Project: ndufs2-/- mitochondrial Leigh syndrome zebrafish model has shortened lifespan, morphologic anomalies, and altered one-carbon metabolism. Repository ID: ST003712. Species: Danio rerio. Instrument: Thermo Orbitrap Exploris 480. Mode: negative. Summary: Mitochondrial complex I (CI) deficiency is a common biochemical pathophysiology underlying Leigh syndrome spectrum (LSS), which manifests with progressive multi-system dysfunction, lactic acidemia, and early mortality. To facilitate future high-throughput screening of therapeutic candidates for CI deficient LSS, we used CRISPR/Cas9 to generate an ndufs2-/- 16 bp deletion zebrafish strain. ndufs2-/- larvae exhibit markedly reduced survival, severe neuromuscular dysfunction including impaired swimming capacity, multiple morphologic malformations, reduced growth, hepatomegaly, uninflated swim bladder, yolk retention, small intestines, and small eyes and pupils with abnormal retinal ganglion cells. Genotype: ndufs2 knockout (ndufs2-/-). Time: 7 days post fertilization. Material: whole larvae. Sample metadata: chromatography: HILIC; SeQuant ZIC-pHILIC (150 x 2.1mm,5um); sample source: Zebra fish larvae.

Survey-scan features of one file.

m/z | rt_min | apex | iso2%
217.049 | 7.03 | 4.0e5 | -
184.060 | 7.03 | 3.5e5 | -
205.084 | 7.03 | 2.0e5 | -
192.088 | 7.03 | 2.0e5 | -
216.016 | 7.03 | 1.7e5 | -
244.068 | 7.03 | 1.3e5 | -
155.012 | 7.03 | 1.2e5 | -
181.072 | 7.06 | 9.6e5 | -
233.031 | 7.06 | 8.1e5 | -
152.996 | 7.06 | 4.4e5 | -
219.046 | 7.06 | 1.6e5 | -
206.068 | 7.06 | 1.6e5 | -
173.094 | 7.08 | 7.5e5 | -
231.016 | 7.08 | 5.5e5 | -
192.052 | 7.08 | 5.5e5 | -
258.035 | 7.08 | 2.7e5 | -
324.057 | 7.08 | 2.1e5 | -
403.074 | 7.08 | 1.5e5 | -
277.043 | 7.08 | 1.3e5 | -
209.034 | 7.10 | 1.4e6 | -
171.067 | 7.10 | 1.4e6 | -
315.070 | 7.10 | 4.1e5 | -
455.099 | 7.10 | 2.0e5 | -
101.072 | 7.10 | 1.6e5 | -
232.095 | 7.10 | 1.6e5 | -
125.036 | 7.10 | 1.4e5 | -
133.015 | 7.10 | 1.3e5 | -
287.126 | 7.13 | 2.0e6 | -
112.052 | 7.13 | 1.7e6 | -
347.074 | 7.13 | 1.6e6 | -
280.062 | 7.13 | 1.5e6 | -
253.072 | 7.13 | 1.4e6 | -
365.085 | 7.13 | 1.1e6 | -
236.053 | 7.13 | 9.7e5 | -
369.103 | 7.13 | 7.9e5 | -
145.062 | 7.13 | 7.0e5 | -
181.029 | 7.13 | 5.4e5 | -
265.149 | 7.13 | 5.3e5 | -
278.089 | 7.13 | 3.4e5 | -
195.039 | 7.13 | 3.3e5 | -
413.142 | 7.13 | 3.1e5 | -
132.031 | 7.13 | 2.9e5 | -
170.997 | 7.13 | 1.9e5 | -
269.115 | 7.13 | 1.2e5 | -
448.121 | 7.15 | 1.4e6 | -
426.139 | 7.15 | 1.3e6 | -
119.035 | 7.15 | 8.4e5 | -
255.061 | 7.15 | 6.6e5 | -
149.046 | 7.15 | 5.1e5 | -
175.073 | 7.15 | 4.2e5 | -
109.041 | 7.15 | 3.5e5 | -
739.159 | 7.15 | 3.1e5 | -
129.067 | 7.15 | 2.5e5 | -
305.082 | 7.15 | 1.7e5 | -
797.118 | 7.15 | 1.5e5 | -
272.983 | 7.15 | 1.5e5 | -
246.990 | 7.15 | 1.5e5 | -
227.166 | 7.15 | 1.3e5 | -
193.099 | 7.15 | 1.3e5 | -
271.035 | 7.15 | 1.2e5 | -
543.112 | 7.17 | 1.1e6 | -
131.047 | 7.17 | 1.1e6 | -
334.078 | 7.17 | 8.9e5 | -
802.202 | 7.17 | 5.6e5 | -
723.185 | 7.17 | 5.0e5 | -
207.040 | 7.17 | 4.2e5 | -
464.095 | 7.17 | 4.0e5 | -
506.153 | 7.17 | 3.3e5 | -
272.944 | 7.17 | 3.2e5 | -
818.176 | 7.17 | 3.1e5 | -
348.088 | 7.17 | 2.9e5 | -
446.098 | 7.17 | 2.2e5 | -
217.109 | 7.17 | 2.0e5 | -
702.323 | 7.17 | 1.9e5 | -
506.080 | 7.17 | 1.8e5 | -
528.135 | 7.17 | 1.5e5 | -
459.140 | 7.17 | 1.4e5 | -
209.034 | 7.20 | 1.8e6 | -
254.982 | 7.20 | 9.6e5 | -
215.033 | 7.20 | 6.7e5 | -
173.059 | 7.20 | 5.7e5 | -
211.031 | 7.20 | 5.4e5 | -
350.052 | 7.20 | 2.4e5 | -
262.094 | 7.20 | 1.5e5 | -
154.015 | 7.20 | 1.3e5 | -
784.152 | 7.22 | 1.3e6 | -
252.984 | 7.22 | 8.2e5 | -
383.115 | 7.22 | 6.5e5 | -
252.078 | 7.22 | 5.1e5 | -
285.272 | 7.22 | 2.7e5 | -
212.024 | 7.22 | 1.9e5 | -
233.013 | 7.22 | 1.8e5 | -
156.002 | 7.22 | 1.6e5 | -
221.025 | 7.22 | 1.5e5 | -
270.947 | 7.25 | 2.1e6 | -
310.033 | 7.25 | 2.1e6 | 33
187.098 | 7.25 | 1.1e6 | -
332.001 | 7.25 | 9.0e5 | -
288.051 | 7.25 | 8.5e5 | -
333.999 | 7.25 | 7.7e5 | -
80.917 | 7.25 | 7.7e5 | -
326.007 | 7.25 | 5.8e5 | -
164.039 | 7.25 | 5.3e5 | -
601.071 | 7.25 | 2.9e5 | -
585.097 | 7.25 | 2.7e5 | -
328.004 | 7.25 | 2.4e5 | -
702.825 | 7.25 | 2.1e5 | -
432.138 | 7.25 | 2.0e5 | -
391.572 | 7.25 | 2.0e5 | -
189.041 | 7.27 | 5.2e5 | -
208.935 | 7.27 | 4.2e5 | -
200.024 | 7.27 | 3.6e5 | -
290.048 | 7.27 | 3.4e5 | -
174.041 | 7.27 | 3.2e5 | -
283.069 | 7.27 | 3.1e5 | -
250.059 | 7.27 | 3.1e5 | -
252.936 | 7.27 | 2.5e5 | -
367.992 | 7.27 | 2.4e5 | -
321.002 | 7.27 | 2.1e5 | -
341.220 | 7.27 | 1.8e5 | -
116.973 | 7.27 | 1.7e5 | -
374.010 | 7.27 | 1.4e5 | -
275.055 | 7.29 | 2.1e6 | 26
234.063 | 7.29 | 1.3e6 | -
92.928 | 7.29 | 1.0e6 | -
294.084 | 7.29 | 7.0e5 | -
259.131 | 7.29 | 6.6e5 | -
94.925 | 7.29 | 5.8e5 | -
283.031 | 7.29 | 4.9e5 | -
134.895 | 7.29 | 4.5e5 | -
273.121 | 7.29 | 4.1e5 | -
348.071 | 7.29 | 3.6e5 | -
211.084 | 7.29 | 3.6e5 | -
254.934 | 7.29 | 3.1e5 | -
246.058 | 7.29 | 3.0e5 | -
442.085 | 7.29 | 2.6e5 | -
154.026 | 7.29 | 2.6e5 | -
235.094 | 7.29 | 2.3e5 | -
161.057 | 7.29 | 2.2e5 | -
202.084 | 7.29 | 2.2e5 | -
210.932 | 7.29 | 2.0e5 | -
260.981 | 7.29 | 1.9e5 | -
258.983 | 7.29 | 1.9e5 | -
327.182 | 7.29 | 1.8e5 | -
282.034 | 7.29 | 1.7e5 | -
156.031 | 7.29 | 1.5e5 | -
319.004 | 7.29 | 1.4e5 | -
160.842 | 7.29 | 1.3e5 | -
226.013 | 7.32 | 1.8e6 | -
168.019 | 7.32 | 1.7e6 | -
273.110 | 7.32 | 1.3e6 | -
330.061 | 7.32 | 1.2e6 | 34
111.009 | 7.32 | 1.2e6 | -
245.115 | 7.32 | 1.2e6 | -
301.058 | 7.32 | 1.0e6 | -
161.046 | 7.32 | 5.7e5 | -
108.902 | 7.32 | 4.4e5 | -
367.106 | 7.32 | 4.2e5 | -
317.032 | 7.32 | 3.5e5 | -
303.055 | 7.32 | 3.2e5 | -
110.899 | 7.32 | 2.6e5 | -
130.958 | 7.32 | 2.5e5 | -
239.078 | 7.32 | 2.1e5 | -
197.046 | 7.32 | 1.8e5 | -
199.806 | 7.32 | 1.7e5 | -
294.994 | 7.32 | 1.6e5 | -
135.046 | 7.32 | 1.4e5 | -
308.117 | 7.34 | 2.2e6 | -
347.085 | 7.34 | 1.6e6 | -
310.079 | 7.34 | 1.2e6 | -
357.032 | 7.34 | 9.9e5 | -
224.980 | 7.34 | 9.7e5 | -
246.948 | 7.34 | 7.8e5 | -
228.010 | 7.34 | 6.6e5 | -
307.120 | 7.34 | 6.0e5 | -
248.946 | 7.34 | 5.8e5 | -
323.080 | 7.34 | 4.9e5 | -
205.036 | 7.34 | 4.7e5 | -
287.053 | 7.34 | 3.6e5 | -
279.005 | 7.34 | 3.5e5 | -
433.110 | 7.34 | 2.9e5 | -
264.090 | 7.37 | 1.7e6 | -
238.094 | 7.37 | 1.7e6 | -
303.059 | 7.37 | 1.2e6 | -
89.044 | 7.37 | 1.0e6 | -
149.072 | 7.37 | 1.0e6 | -
359.049 | 7.37 | 5.5e5 | -
263.094 | 7.37 | 4.2e5 | -
217.049 | 7.37 | 3.1e5 | -
197.808 | 7.37 | 2.8e5 | -
178.073 | 7.37 | 2.8e5 | -
377.060 | 7.37 | 2.6e5 | -
411.128 | 7.37 | 2.3e5 | -
327.058 | 7.37 | 2.2e5 | -
195.811 | 7.37 | 1.9e5 | -
215.057 | 7.37 | 1.3e5 | -
166.014 | 7.39 | 1.2e6 | -
165.006 | 7.39 | 8.5e5 | -
209.031 | 7.39 | 3.7e5 | -
226.977 | 7.39 | 3.6e5 | -
